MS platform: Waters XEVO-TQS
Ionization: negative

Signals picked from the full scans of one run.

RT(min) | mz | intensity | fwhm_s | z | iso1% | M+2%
4.98 | 196.476 | 7.5e5 | 16 | - | - | -
4.98 | 125.732 | 6.9e5 | 42 | - | - | -
5.02 | 155.182 | 2.0e6 | 53 | - | - | -
5.02 | 154.926 | 1.9e6 | 74 | - | - | -
5.02 | 154.798 | 1.6e6 | 47 | - | - | -
5.02 | 283.030 | 1.2e6 | 58 | - | - | -
5.02 | 293.081 | 1.1e6 | 34 | - | - | -
5.02 | 174.645 | 1.1e6 | 66 | - | - | -
5.02 | 237.001 | 9.9e5 | 32 | - | - | -
5.02 | 140.585 | 9.5e5 | 47 | - | - | -
5.02 | 255.374 | 7.7e5 | 29 | - | - | -
5.02 | 179.126 | 5.8e5 | 29 | - | - | -
5.07 | 196.924 | 1.9e6 | 37 | - | - | -
5.07 | 232.967 | 1.6e6 | 13 | - | - | -
5.07 | 173.364 | 1.5e6 | 24 | - | - | -
5.07 | 236.617 | 1.1e6 | 53 | - | - | -
5.07 | 208.960 | 8.6e5 | 29 | - | - | -
5.07 | 203.262 | 7.9e5 | 21 | - | - | -
5.07 | 97.049 | 7.9e5 | 45 | - | - | -
5.07 | 126.052 | 7.4e5 | 18 | - | - | -
5.11 | 117.089 | 3.0e6 | 13 | - | - | -
5.11 | 202.814 | 1.6e6 | 24 | - | - | -
5.11 | 196.668 | 1.4e6 | 29 | - | - | -
5.11 | 282.710 | 1.4e6 | 13 | - | - | -
5.11 | 194.363 | 1.0e6 | 42 | - | - | -
5.11 | 118.689 | 9.7e5 | 21 | - | - | -
5.11 | 202.622 | 9.2e5 | 76 | - | - | -
5.11 | 234.568 | 7.3e5 | 29 | - | - | -
5.16 | 154.734 | 2.7e6 | 18 | - | - | -
5.16 | 255.310 | 1.7e6 | 21 | - | - | -
5.16 | 140.905 | 1.7e6 | 24 | - | - | -
5.16 | 118.945 | 1.3e6 | 47 | - | - | -
5.16 | 255.502 | 1.1e6 | 21 | - | - | -
5.16 | 172.404 | 1.1e6 | 34 | - | - | -
5.16 | 166.514 | 9.7e5 | 29 | - | - | -
5.16 | 240.394 | 7.6e5 | 21 | - | - | -
5.16 | 141.353 | 6.0e5 | 34 | - | - | -
5.16 | 292.889 | 5.1e5 | 24 | - | - | -
5.20 | 154.862 | 2.6e6 | 26 | - | - | -
5.20 | 166.770 | 1.6e6 | 34 | - | - | -
5.20 | 118.625 | 1.4e6 | 24 | - | - | -
5.20 | 166.578 | 1.3e6 | 21 | - | - | -
5.20 | 158.832 | 1.2e6 | 26 | - | - | -
5.20 | 254.734 | 1.2e6 | 26 | - | - | -
5.20 | 203.134 | 9.7e5 | 61 | - | - | -
5.20 | 166.450 | 9.6e5 | 50 | - | - | -
5.20 | 159.216 | 7.1e5 | 18 | - | - | -
5.24 | 94.424 | 1.8e6 | 29 | - | - | -
5.24 | 119.137 | 1.2e6 | 26 | - | - | -
5.24 | 201.982 | 1.2e6 | 26 | - | - | -
5.24 | 217.731 | 1.1e6 | 37 | - | - | -
5.24 | 202.686 | 1.0e6 | 34 | - | - | -
5.24 | 282.838 | 1.0e6 | 63 | - | - | -
5.24 | 220.996 | 8.1e5 | 18 | - | - | -
5.24 | 237.961 | 7.8e5 | 18 | - | - | -
5.24 | 218.051 | 4.0e5 | 24 | - | - | -
5.29 | 200.765 | 3.8e6 | 40 | - | - | -
5.29 | 164.914 | 2.0e6 | 13 | - | - | -
5.29 | 237.065 | 1.7e6 | 11 | - | - | -
5.29 | 202.046 | 1.4e6 | 24 | - | - | -
5.29 | 202.174 | 1.4e6 | 24 | - | - | -
5.29 | 165.234 | 8.5e5 | 34 | - | - | -
5.29 | 201.662 | 6.8e5 | 13 | - | - | -
5.29 | 156.975 | 6.2e5 | 24 | - | - | -
5.29 | 125.604 | 6.1e5 | 18 | - | - | -
5.29 | 249.228 | 5.2e5 | 18 | - | - | -
5.29 | 169.075 | 4.4e5 | 21 | - | - | -
5.33 | 195.132 | 2.0e6 | 11 | - | - | -
5.33 | 237.129 | 1.8e6 | 24 | - | - | -
5.33 | 140.969 | 1.4e6 | 32 | - | - | -
5.33 | 201.406 | 1.3e6 | 29 | - | - | -
5.33 | 201.854 | 1.0e6 | 26 | - | - | -
5.33 | 236.425 | 9.6e5 | 24 | - | - | -
5.33 | 238.473 | 9.6e5 | 18 | - | - | -
5.33 | 236.489 | 8.8e5 | 50 | - | - | -
5.33 | 119.201 | 8.6e5 | 66 | - | - | -
5.33 | 292.953 | 6.6e5 | 21 | - | - | -
5.33 | 198.077 | 6.5e5 | 26 | - | - | -
5.38 | 201.150 | 4.1e6 | 16 | - | - | -
5.38 | 200.958 | 3.6e6 | 26 | - | - | -
5.38 | 201.022 | 3.5e6 | 29 | - | - | -
5.38 | 200.701 | 3.2e6 | 24 | - | - | -
5.38 | 124.131 | 1.8e6 | 21 | - | - | -
5.38 | 167.282 | 1.3e6 | 21 | - | - | -
5.38 | 202.878 | 1.2e6 | 13 | - | - | -
5.38 | 117.281 | 8.9e5 | 40 | - | - | -
5.42 | 201.214 | 4.2e6 | 26 | - | - | -
5.42 | 200.894 | 4.1e6 | 34 | - | - | -
5.42 | 200.829 | 3.7e6 | 34 | - | - | -
5.42 | 201.086 | 3.5e6 | 42 | - | - | -
5.42 | 201.342 | 2.5e6 | 21 | - | - | -
5.42 | 200.573 | 2.4e6 | 37 | - | - | -
5.42 | 200.637 | 2.3e6 | 26 | - | - | -
5.42 | 124.003 | 1.0e6 | 21 | - | - | -
5.42 | 240.778 | 9.9e5 | 18 | - | - | -
5.42 | 201.918 | 8.0e5 | 24 | - | - | -
5.42 | 203.198 | 5.0e5 | 32 | - | - | -
5.46 | 154.606 | 1.8e6 | 16 | - | - | -
5.46 | 141.097 | 1.4e6 | 55 | - | - | -
5.46 | 236.873 | 1.4e6 | 24 | - | - | -
5.46 | 200.445 | 1.1e6 | 50 | - | - | -
5.46 | 255.182 | 8.8e5 | 18 | - | - | -
5.46 | 283.350 | 8.2e5 | 24 | - | - | -
5.46 | 255.246 | 7.2e5 | 119 | - | - | -
5.51 | 201.278 | 2.9e6 | 24 | - | - | -
5.51 | 282.902 | 1.3e6 | 18 | - | - | -
5.51 | 118.817 | 8.4e5 | 42 | - | - | -
5.51 | 123.619 | 8.1e5 | 18 | - | - | -
5.51 | 293.209 | 8.1e5 | 21 | - | - | -
5.51 | 158.768 | 7.6e5 | 32 | - | - | -
5.51 | 240.266 | 5.7e5 | 18 | - | - | -
5.55 | 94.552 | 2.7e6 | 26 | - | - | -
5.55 | 94.808 | 2.6e6 | 40 | - | - | -
5.55 | 94.744 | 2.6e6 | 29 | - | - | -
5.55 | 94.680 | 2.5e6 | 32 | - | - | -
5.55 | 200.509 | 2.5e6 | 37 | - | - | -
5.55 | 60.043 | 1.0e6 | 16 | - | - | -
5.55 | 159.024 | 6.2e5 | 26 | - | - | -
5.55 | 293.273 | 4.7e5 | 24 | - | - | -
5.60 | 167.090 | 1.4e6 | 66 | - | - | -
5.60 | 211.137 | 8.1e5 | 13 | - | - | -
5.60 | 119.073 | 6.7e5 | 24 | - | - | -
5.60 | 118.753 | 6.7e5 | 21 | - | - | -
5.64 | 154.670 | 2.3e6 | 21 | - | - | -
5.64 | 115.232 | 2.2e6 | 24 | - | - | -
5.64 | 173.172 | 2.2e6 | 18 | - | - | -
5.64 | 274.452 | 1.3e6 | 18 | - | - | -
5.64 | 195.196 | 1.2e6 | 13 | - | - | -
5.64 | 238.921 | 1.0e6 | 40 | - | - | -
5.64 | 233.031 | 1.0e6 | 24 | - | - | -
5.64 | 201.662 | 9.5e5 | 16 | - | - | -
5.64 | 173.364 | 8.0e5 | 29 | - | - | -
5.64 | 196.540 | 5.4e5 | 24 | - | - | -
5.64 | 168.947 | 3.8e5 | 29 | - | - | -
5.68 | 240.906 | 2.0e6 | 13 | - | - | -
5.68 | 197.116 | 1.3e6 | 37 | - | - | -
5.68 | 201.470 | 9.1e5 | 42 | - | - | -
5.73 | 94.936 | 3.2e6 | 100 | - | - | -
5.73 | 172.468 | 2.0e6 | 32 | - | - | -
5.73 | 203.070 | 1.5e6 | 26 | - | - | -
5.73 | 114.464 | 1.5e6 | 26 | - | - | -
5.73 | 173.941 | 1.2e6 | 18 | - | - | -
5.77 | 221.124 | 1.2e6 | 37 | - | - | -
5.77 | 283.286 | 1.1e6 | 16 | - | - | -
5.77 | 293.081 | 1.1e6 | 29 | - | - | -
5.77 | 221.188 | 9.1e5 | 16 | - | - | -
5.77 | 164.722 | 9.0e5 | 29 | - | - | -
5.77 | 238.025 | 6.5e5 | 37 | - | - | -
5.82 | 174.965 | 3.2e6 | 37 | - | - | -
5.82 | 217.539 | 2.3e6 | 11 | - | - | -
5.82 | 95.256 | 2.2e6 | 11 | - | - | -
5.82 | 332.963 | 9.5e5 | 26 | - | - | -
5.82 | 339.301 | 8.2e5 | 16 | - | - | -
5.82 | 121.250 | 5.7e5 | 34 | - | - | -
5.86 | 175.029 | 2.9e6 | 37 | - | - | -
5.86 | 217.923 | 2.6e6 | 26 | - | - | -
5.86 | 221.060 | 2.2e6 | 16 | - | - | -
5.86 | 375.085 | 2.1e6 | 32 | - | - | -
5.86 | 374.829 | 1.8e6 | 24 | - | - | -
5.86 | 217.859 | 1.7e6 | 24 | - | - | -
5.86 | 220.996 | 1.6e6 | 29 | - | - | -
5.86 | 140.521 | 1.4e6 | 42 | - | - | -
5.86 | 218.883 | 1.3e6 | 21 | - | - | -
5.86 | 220.932 | 1.3e6 | 29 | - | - | -
5.86 | 203.262 | 8.9e5 | 24 | - | - | -
5.86 | 219.267 | 8.6e5 | 18 | - | - | -
5.86 | 225.029 | 7.4e5 | 24 | - | - | -
5.86 | 283.222 | 7.4e5 | 29 | - | - | -
5.86 | 175.413 | 7.1e5 | 21 | - | - | -
5.86 | 133.094 | 6.2e5 | 24 | - | - | -
5.90 | 218.115 | 2.6e6 | 29 | - | - | -
5.90 | 217.987 | 2.6e6 | 29 | - | - | -
5.90 | 375.021 | 2.5e6 | 18 | - | - | -
5.90 | 374.893 | 2.0e6 | 29 | - | - | -
5.90 | 374.573 | 2.0e6 | 29 | - | - | -
5.90 | 374.637 | 2.0e6 | 18 | - | - | -
5.90 | 374.509 | 1.9e6 | 21 | - | - | -
5.90 | 217.667 | 1.8e6 | 40 | - | - | -
5.90 | 217.603 | 1.7e6 | 24 | - | - | -
5.90 | 375.213 | 1.5e6 | 26 | - | - | -
5.90 | 249.164 | 1.3e6 | 21 | - | - | -
5.90 | 332.771 | 1.3e6 | 16 | - | - | -
5.90 | 282.838 | 1.1e6 | 26 | - | - | -
5.90 | 132.838 | 9.3e5 | 37 | - | - | -
5.90 | 164.786 | 8.0e5 | 26 | - | - | -
5.95 | 174.901 | 3.7e6 | 18 | - | - | -
5.95 | 174.773 | 3.2e6 | 37 | - | - | -
5.95 | 174.645 | 3.0e6 | 45 | - | - | -
5.95 | 174.709 | 2.7e6 | 53 | - | - | -
5.95 | 174.581 | 2.6e6 | 45 | - | - | -
5.95 | 375.149 | 2.2e6 | 13 | - | - | -
5.95 | 374.445 | 2.0e6 | 21 | - | - | -
5.95 | 218.243 | 2.0e6 | 21 | - | - | -
5.95 | 218.179 | 1.9e6 | 42 | - | - | -
5.95 | 375.277 | 1.7e6 | 26 | - | - | -
5.95 | 374.381 | 1.7e6 | 26 | - | - | -
5.95 | 174.389 | 1.6e6 | 26 | - | - | -
5.95 | 140.649 | 1.1e6 | 34 | - | - | -
5.95 | 220.612 | 1.1e6 | 37 | - | - | -
5.95 | 218.691 | 1.0e6 | 32 | - | - | -
